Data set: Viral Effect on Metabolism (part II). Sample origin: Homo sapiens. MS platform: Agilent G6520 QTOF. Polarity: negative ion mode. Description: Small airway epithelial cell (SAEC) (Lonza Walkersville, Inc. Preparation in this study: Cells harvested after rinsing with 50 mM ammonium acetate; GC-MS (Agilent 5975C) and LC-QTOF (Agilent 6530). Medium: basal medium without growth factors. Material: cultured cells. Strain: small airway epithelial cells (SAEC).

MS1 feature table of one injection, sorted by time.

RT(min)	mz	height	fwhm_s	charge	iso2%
15.48	624.405	1.1e3	103	-	-
15.50	435.288	2.4e3	7	-	-
15.50	381.103	1.0e3	8	-	-
15.51	173.081	1.4e3	11	-	-
15.51	220.067	1.0e3	7	-	-
15.53	129.020	2.8e3	9	-	-
15.53	187.097	1.9e3	12	-	-
15.53	263.037	1.8e3	190	-	-
15.53	635.120	1.5e3	10	-	-
15.53	651.097	1.0e3	10	-	-
15.55	145.049	1.2e3	9	-	-
15.55	330.987	1.1e3	14	-	-
15.55	431.267	1.1e3	23	-	-
15.55	490.302	1.0e3	9	-	-
15.56	176.983	1.1e3	39	-	-
15.58	300.048	1.4e3	13	-	-
15.58	276.222	1.1e3	59	-	-
15.60	154.990	2.6e3	7	-	-
15.60	117.016	1.7e3	9	-	-
15.60	533.256	9.9e2	35	-	-
15.61	152.046	2.3e3	11	-	-
15.61	236.989	1.8e3	10	-	-
15.61	174.059	1.8e3	38	-	-
15.61	536.068	1.4e3	10	-	-
15.61	170.971	1.2e3	7	-	-
15.61	136.984	1.1e3	12	-	-
15.63	211.999	1.5e3	11	-	-
15.65	68.051	2.1e3	10	-	-
15.65	375.177	1.3e3	27	-	-
15.65	227.974	1.0e3	10	-	-
15.66	450.311	1.4e3	66	-	-
15.68	132.029	1.4e3	9	-	-
15.68	329.030	1.3e3	18	-	-
15.68	280.985	1.2e3	42	-	-
15.68	608.380	1.2e3	9	-	-
15.70	477.329	1.0e3	12	-	-
15.73	229.013	3.0e3	10	1	-
15.73	378.099	1.3e3	14	-	-
15.73	418.255	1.3e3	8	-	-
15.73	514.299	1.1e3	25	-	-
15.73	167.021	1.1e3	17	-	-
15.75	302.533	2.9e3	12	-	-
15.75	666.010	2.6e3	10	1	-
15.75	563.066	1.5e3	11	1	-
15.75	121.130	1.2e3	9	-	-
15.75	276.221	1.1e3	9	-	-
15.75	330.982	1.1e3	19	-	-
15.76	650.037	2.1e3	9	-	-
15.76	174.956	1.8e3	46	-	-
15.76	385.094	1.2e3	17	-	-
15.76	180.994	1.2e3	10	-	-
15.76	205.053	1.2e3	40	-	-
15.78	192.987	9.6e2	8	-	-
15.81	319.043	2.7e3	10	-	-
15.81	583.339	1.2e3	5	1	-
15.81	241.219	1.2e3	9	-	-
15.81	230.996	1.0e3	8	-	-
15.81	517.285	1.0e3	10	-	-
15.83	264.040	2.8e3	11	-	-
15.83	193.983	1.9e3	11	-	-
15.83	307.073	1.8e3	20	-	-
15.83	287.023	1.2e3	9	-	-
15.85	535.036	2.3e3	10	1	-
15.85	784.151	1.3e3	11	-	-
15.85	384.985	1.2e3	13	-	-
15.85	531.094	1.1e3	9	-	-
15.85	172.003	1.0e3	10	-	-
15.85	287.030	9.6e2	10	-	-
15.86	171.066	2.0e3	12	-	-
15.88	609.011	2.6e3	12	-	-
15.88	282.025	2.0e3	8	-	-
15.88	522.041	1.5e3	11	-	-
15.88	525.070	1.1e3	5	-	-
15.88	363.009	9.9e2	8	-	-
15.88	1041.042	9.7e2	90	-	-
15.90	138.980	1.7e3	9	-	-
15.90	101.024	1.4e3	25	-	-
15.90	260.026	1.4e3	13	-	-
15.90	640.956	1.2e3	12	-	-
15.91	118.943	2.7e3	10	-	-
15.91	134.917	1.8e3	10	-	-
15.91	706.994	1.1e3	34	-	-
15.91	198.998	9.9e2	8	-	-
15.93	255.023	9.9e2	11	-	-
15.95	418.254	1.1e3	11	-	-
15.96	664.116	1.5e3	10	-	-
15.96	288.951	1.5e3	10	-	-
15.98	196.994	1.5e3	29	-	-
15.98	270.939	1.1e3	13	-	-
16.00	583.344	1.3e3	21	-	-
16.00	417.269	1.1e3	25	-	-
16.00	272.087	1.0e3	22	-	-
16.00	460.313	9.9e2	10	-	-
16.01	247.056	3.0e3	7	-	-
16.01	463.034	2.2e3	10	-	-
16.01	463.284	1.7e3	12	-	-
16.01	198.954	1.1e3	13	-	-
16.01	281.249	9.6e2	34	-	-
16.03	624.403	9.9e2	11	-	-
16.03	330.986	9.8e2	17	-	-
